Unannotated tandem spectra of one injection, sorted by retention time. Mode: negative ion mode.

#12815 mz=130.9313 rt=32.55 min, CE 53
ion at 55.3522, 737
ion at 61.7485, 715
ion at 62.5607, 716
ion at 63.7580, 653
ion at 78.4391, 813
ion at 78.4862, 837
ion at 89.5438, 747
ion at 91.9763, 999
ion at 98.1594, 728
ion at 103.9547, 740

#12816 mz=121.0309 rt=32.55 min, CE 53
ion at 121.0309, 999

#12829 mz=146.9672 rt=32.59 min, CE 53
ion at 61.9883, 999

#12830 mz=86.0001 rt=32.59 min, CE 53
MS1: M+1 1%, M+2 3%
ion at 50.3139, 840
ion at 61.3901, 916
ion at 64.3239, 946
ion at 74.4152, 961
ion at 78.2324, 999

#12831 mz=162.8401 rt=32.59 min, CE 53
ion at 61.9881, 523
ion at 63.0896, 264
ion at 84.9990, 343
ion at 132.9390, 301
ion at 162.8405, 999

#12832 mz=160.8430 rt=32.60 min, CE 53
ion at 50.3773, 356
ion at 51.6387, 378
ion at 52.9813, 266
ion at 54.3452, 360
ion at 58.2006, 333
ion at 59.4736, 289
ion at 89.6471, 391
ion at 92.1686, 348
ion at 158.5731, 358
ion at 160.8437, 999

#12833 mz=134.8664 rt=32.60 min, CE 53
ion at 57.0822, 198
ion at 61.0317, 177
ion at 99.9266, 431
ion at 121.9958, 234
ion at 134.8666, 999

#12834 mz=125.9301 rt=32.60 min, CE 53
ion at 52.6367, 419
ion at 56.6596, 433
ion at 60.0228, 423
ion at 68.5697, 517
ion at 78.5604, 447
ion at 81.1706, 492
ion at 108.4231, 532
ion at 115.5311, 453
ion at 125.9303, 999

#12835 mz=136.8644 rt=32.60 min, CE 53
ion at 93.0466, 732
ion at 99.9270, 804
ion at 136.8636, 999

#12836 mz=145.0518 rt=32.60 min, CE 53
ion at 52.6351, 785
ion at 56.5250, 747
ion at 75.5925, 997
ion at 76.5296, 863
ion at 78.3658, 999
ion at 86.0769, 981
ion at 121.8438, 989
ion at 128.5207, 971

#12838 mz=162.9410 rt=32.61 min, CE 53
ion at 51.0678, 848
ion at 51.9219, 774
ion at 52.1140, 900
ion at 62.2610, 798
ion at 65.4771, 764
ion at 68.6029, 734
ion at 74.8012, 999
ion at 105.3785, 959

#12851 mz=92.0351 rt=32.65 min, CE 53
ion at 53.9829, 166
ion at 59.5685, 183
ion at 92.0353, 999

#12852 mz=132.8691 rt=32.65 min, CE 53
ion at 53.7000, 131
ion at 63.6662, 166
ion at 64.7470, 138
ion at 66.5628, 141
ion at 102.5546, 149
ion at 123.6911, 163
ion at 132.8691, 999

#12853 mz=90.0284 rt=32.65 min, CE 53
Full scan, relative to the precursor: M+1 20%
ion at 50.9924, 817
ion at 54.2737, 819
ion at 62.5355, 920
ion at 65.1966, 895
ion at 71.4995, 917
ion at 85.7568, 907
ion at 90.0286, 999

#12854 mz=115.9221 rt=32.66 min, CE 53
ion at 52.4488, 713
ion at 71.0214, 833
ion at 91.9727, 963
ion at 93.6508, 999

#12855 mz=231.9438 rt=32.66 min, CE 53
ion at 61.9883, 999
ion at 91.9751, 519
ion at 103.0740, 290
ion at 161.8615, 354

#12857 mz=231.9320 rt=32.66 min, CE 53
ion at 52.4254, 737
ion at 61.9885, 999
ion at 89.7313, 736
ion at 93.1594, 907
ion at 93.8032, 817
ion at 159.3159, 837

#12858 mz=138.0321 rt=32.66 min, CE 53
ion at 60.0087, 730
ion at 79.9462, 700
ion at 88.9261, 999
ion at 121.8523, 888

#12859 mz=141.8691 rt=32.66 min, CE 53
ion at 53.3519, 699
ion at 56.2071, 700
ion at 59.9671, 749
ion at 86.3139, 810
ion at 98.3766, 959
ion at 114.3805, 999

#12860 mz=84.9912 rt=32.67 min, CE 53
ion at 60.7748, 832
ion at 63.6282, 807
ion at 66.0121, 999
ion at 74.7872, 904
ion at 81.6320, 837
ion at 82.9504, 816

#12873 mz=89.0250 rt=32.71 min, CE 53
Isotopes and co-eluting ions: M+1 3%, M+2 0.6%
ion at 51.9599, 22
ion at 62.0226, 17
ion at 71.0140, 31
ion at 87.0095, 30
ion at 89.0251, 999

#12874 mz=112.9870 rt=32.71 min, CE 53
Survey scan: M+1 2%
ion at 68.9958, 999
ion at 84.9610, 47
ion at 99.7651, 58
ion at 112.9879, 73

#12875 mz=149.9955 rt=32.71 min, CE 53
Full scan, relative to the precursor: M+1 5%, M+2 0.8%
ion at 52.0298, 254
ion at 88.9740, 390
ion at 106.0061, 764
ion at 139.9155, 333
ion at 149.9958, 999

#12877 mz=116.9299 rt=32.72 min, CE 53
ion at 53.1007, 128
ion at 61.5780, 140
ion at 71.7338, 148
ion at 84.8645, 145
ion at 99.9268, 999
ion at 116.9301, 743

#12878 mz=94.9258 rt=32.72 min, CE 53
ion at 51.1520, 567
ion at 83.3424, 703
ion at 91.9746, 999

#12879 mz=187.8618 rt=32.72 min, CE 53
ion at 61.9885, 785
ion at 91.9765, 718
ion at 95.9726, 708
ion at 125.1213, 589
ion at 141.8691, 999
ion at 148.0544, 673

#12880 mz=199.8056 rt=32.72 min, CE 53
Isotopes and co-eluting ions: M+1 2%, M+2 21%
ion at 87.6651, 422
ion at 89.3232, 468
ion at 91.9750, 481
ion at 94.4667, 449
ion at 102.8971, 538
ion at 162.8398, 999

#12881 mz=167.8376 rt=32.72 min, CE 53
ion at 53.0299, 440
ion at 55.3956, 384
ion at 56.6791, 398
ion at 79.8866, 455
ion at 132.8696, 999

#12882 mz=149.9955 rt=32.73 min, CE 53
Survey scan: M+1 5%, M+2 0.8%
ion at 57.1980, 741
ion at 70.3644, 792
ion at 70.4088, 798
ion at 72.2500, 865
ion at 81.2766, 735
ion at 104.5204, 850
ion at 116.1364, 868
ion at 119.4705, 856
ion at 134.0126, 999
ion at 138.2898, 812

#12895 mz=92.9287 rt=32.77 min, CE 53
ion at 65.0145, 999
ion at 92.9291, 793

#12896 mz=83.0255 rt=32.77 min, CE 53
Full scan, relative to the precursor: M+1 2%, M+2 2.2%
ion at 50.5722, 260
ion at 51.8569, 222
ion at 60.1980, 295
ion at 67.2758, 243
ion at 68.5247, 261
ion at 83.0257, 999

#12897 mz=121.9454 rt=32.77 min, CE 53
ion at 54.9307, 91
ion at 55.9549, 89
ion at 61.9883, 999
ion at 77.1045, 117
ion at 117.0922, 125

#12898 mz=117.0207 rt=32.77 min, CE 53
ion at 72.9908, 159
ion at 91.9751, 143
ion at 99.9268, 999

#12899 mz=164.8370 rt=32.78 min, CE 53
ion at 53.9190, 893
ion at 63.8560, 831
ion at 65.7786, 977
ion at 120.9847, 999

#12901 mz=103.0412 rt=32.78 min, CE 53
ion at 71.7015, 923
ion at 79.7200, 999
ion at 84.2326, 786

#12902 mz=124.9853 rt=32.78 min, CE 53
ion at 50.3234, 476
ion at 54.7409, 498
ion at 61.6063, 562
ion at 61.9883, 999
ion at 66.4492, 523
ion at 80.4025, 557
ion at 82.9322, 639
ion at 91.9734, 867
ion at 107.4233, 613

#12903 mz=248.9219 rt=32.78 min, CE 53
ion at 51.7239, 784
ion at 71.8566, 728
ion at 80.9473, 745
ion at 95.8469, 744
ion at 123.0484, 999

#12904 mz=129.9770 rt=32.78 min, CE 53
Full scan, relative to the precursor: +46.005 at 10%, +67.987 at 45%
ion at 56.8175, 905
ion at 127.0840, 999

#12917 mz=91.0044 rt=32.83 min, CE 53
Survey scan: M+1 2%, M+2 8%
ion at 50.8716, 774
ion at 57.6428, 859
ion at 65.0718, 922
ion at 65.5027, 779
ion at 74.0266, 803
ion at 74.8103, 871
ion at 76.5240, 999

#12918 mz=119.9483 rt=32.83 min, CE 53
ion at 59.0730, 31
ion at 61.9883, 999
ion at 91.9749, 54
ion at 102.9123, 31

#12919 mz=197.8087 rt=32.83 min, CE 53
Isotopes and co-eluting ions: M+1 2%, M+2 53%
ion at 50.4844, 248
ion at 51.2813, 292
ion at 62.6227, 263
ion at 62.8340, 268
ion at 65.4921, 309
ion at 73.1988, 269
ion at 74.6247, 259
ion at 77.1948, 254
ion at 162.8406, 999
ion at 197.8085, 427

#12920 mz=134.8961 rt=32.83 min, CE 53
ion at 99.9267, 832
ion at 108.1186, 446
ion at 134.8960, 999

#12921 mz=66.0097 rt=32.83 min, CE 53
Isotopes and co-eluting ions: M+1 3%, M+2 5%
ion at 51.2555, 43
ion at 58.1917, 51
ion at 66.0097, 999

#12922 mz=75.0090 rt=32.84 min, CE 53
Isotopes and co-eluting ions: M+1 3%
ion at 50.0533, 245
ion at 51.8225, 289
ion at 53.8522, 269
ion at 54.4643, 296
ion at 57.7552, 314
ion at 63.2496, 284
ion at 65.0860, 309
ion at 67.4510, 295
ion at 69.2943, 310
ion at 75.0090, 999

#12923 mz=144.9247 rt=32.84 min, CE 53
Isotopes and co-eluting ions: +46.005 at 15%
ion at 71.5303, 703
ion at 77.6186, 728
ion at 86.8090, 760
ion at 103.6606, 813
ion at 115.9226, 999
ion at 134.4687, 898

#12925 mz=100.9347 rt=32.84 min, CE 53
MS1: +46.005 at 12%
ion at 51.3524, 757
ion at 53.0103, 912
ion at 59.6946, 803
ion at 65.7271, 919
ion at 82.0381, 914
ion at 91.9761, 999

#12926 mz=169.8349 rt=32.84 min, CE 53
ion at 59.5967, 413
ion at 60.1622, 472
ion at 64.3448, 440
ion at 82.6982, 459
ion at 131.8498, 482
ion at 134.8662, 999

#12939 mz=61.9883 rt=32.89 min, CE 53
ion at 61.9883, 999

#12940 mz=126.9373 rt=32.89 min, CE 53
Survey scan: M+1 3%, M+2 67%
ion at 58.5886, 315
ion at 67.3448, 282
ion at 71.3430, 311
ion at 82.9466, 999
ion at 85.4675, 347
ion at 101.4406, 338
ion at 122.2157, 308

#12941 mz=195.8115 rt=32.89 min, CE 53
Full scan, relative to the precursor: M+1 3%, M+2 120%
ion at 54.3756, 269
ion at 58.2110, 339
ion at 61.0300, 261
ion at 83.4266, 259
ion at 89.9398, 243
ion at 98.4293, 301
ion at 115.3906, 326
ion at 136.5181, 284
ion at 153.3796, 320
ion at 160.8430, 999

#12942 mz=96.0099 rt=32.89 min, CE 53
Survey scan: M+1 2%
ion at 51.6665, 262
ion at 59.2237, 265
ion at 59.8816, 320
ion at 59.8850, 262
ion at 62.4753, 339
ion at 68.0142, 999
ion at 84.6044, 351
ion at 96.0100, 324

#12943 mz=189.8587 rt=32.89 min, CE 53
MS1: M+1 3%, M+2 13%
ion at 61.9884, 836
ion at 102.8914, 725
ion at 124.1568, 804
ion at 138.0261, 999
ion at 166.0588, 789

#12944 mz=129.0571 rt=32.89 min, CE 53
ion at 53.0652, 670
ion at 53.6343, 744
ion at 90.7294, 769
ion at 92.2242, 853
ion at 94.6787, 756
ion at 112.6507, 999
ion at 117.9776, 838

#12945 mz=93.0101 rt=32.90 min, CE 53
ion at 53.4470, 676
ion at 55.6733, 710
ion at 58.5361, 757
ion at 65.0143, 740
ion at 81.6130, 999

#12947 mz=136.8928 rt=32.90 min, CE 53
ion at 85.8744, 623
ion at 85.8795, 649
ion at 136.8926, 999

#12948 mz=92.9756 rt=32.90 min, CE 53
ion at 64.0352, 714
ion at 65.0145, 999
ion at 65.9986, 967

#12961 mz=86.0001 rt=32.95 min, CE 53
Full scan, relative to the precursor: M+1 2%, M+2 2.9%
ion at 53.1610, 290
ion at 53.1639, 256
ion at 54.2497, 256
ion at 59.2669, 243
ion at 73.3649, 271
ion at 80.7174, 311
ion at 82.2535, 291
ion at 86.0003, 999

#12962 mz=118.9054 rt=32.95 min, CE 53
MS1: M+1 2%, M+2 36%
ion at 56.3866, 734
ion at 57.5409, 727
ion at 58.0706, 804
ion at 63.8465, 816
ion at 67.7851, 874
ion at 68.2832, 818
ion at 69.7130, 777
ion at 70.4962, 771
ion at 78.3996, 999
ion at 94.5042, 816

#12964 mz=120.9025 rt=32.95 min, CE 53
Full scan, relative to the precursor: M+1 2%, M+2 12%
ion at 54.8640, 816
ion at 74.6976, 818
ion at 78.3862, 839
ion at 98.1269, 999

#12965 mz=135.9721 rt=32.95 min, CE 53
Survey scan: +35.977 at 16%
ion at 50.1560, 767
ion at 60.1643, 886
ion at 75.7984, 999
ion at 85.2275, 816
ion at 135.9727, 976

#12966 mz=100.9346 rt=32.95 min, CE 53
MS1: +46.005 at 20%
ion at 52.4095, 685
ion at 57.5271, 828
ion at 82.7892, 927
ion at 97.9870, 999

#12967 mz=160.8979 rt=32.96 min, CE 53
ion at 51.8088, 681
ion at 57.1284, 735
ion at 75.7103, 999
ion at 126.7145, 997

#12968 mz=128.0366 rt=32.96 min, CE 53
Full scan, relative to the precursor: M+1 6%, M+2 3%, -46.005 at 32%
ion at 50.7965, 995
ion at 51.4631, 999

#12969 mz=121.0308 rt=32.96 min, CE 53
ion at 50.9129, 833
ion at 63.9407, 973
ion at 78.9234, 999
ion at 84.9261, 899

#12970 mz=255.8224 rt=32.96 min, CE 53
ion at 50.4472, 786
ion at 75.2574, 937
ion at 76.6250, 831
ion at 78.8770, 808
ion at 84.0559, 999
ion at 87.1858, 849
ion at 145.7920, 965

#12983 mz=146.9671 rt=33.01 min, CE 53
ion at 61.9883, 999

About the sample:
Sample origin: Rattus norvegicus
MS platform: Thermo Q Exactive Orbitrap
Study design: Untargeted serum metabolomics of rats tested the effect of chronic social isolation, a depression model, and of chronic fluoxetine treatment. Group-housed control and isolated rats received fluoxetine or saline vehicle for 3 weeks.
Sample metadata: health: control (group housed); material: serum; treatment: vehicle (saline); time: 3 weeks treatment; chromatography: HILIC; SeQuant ZIC-HILIC (150 x 2.1mm,5um)
Data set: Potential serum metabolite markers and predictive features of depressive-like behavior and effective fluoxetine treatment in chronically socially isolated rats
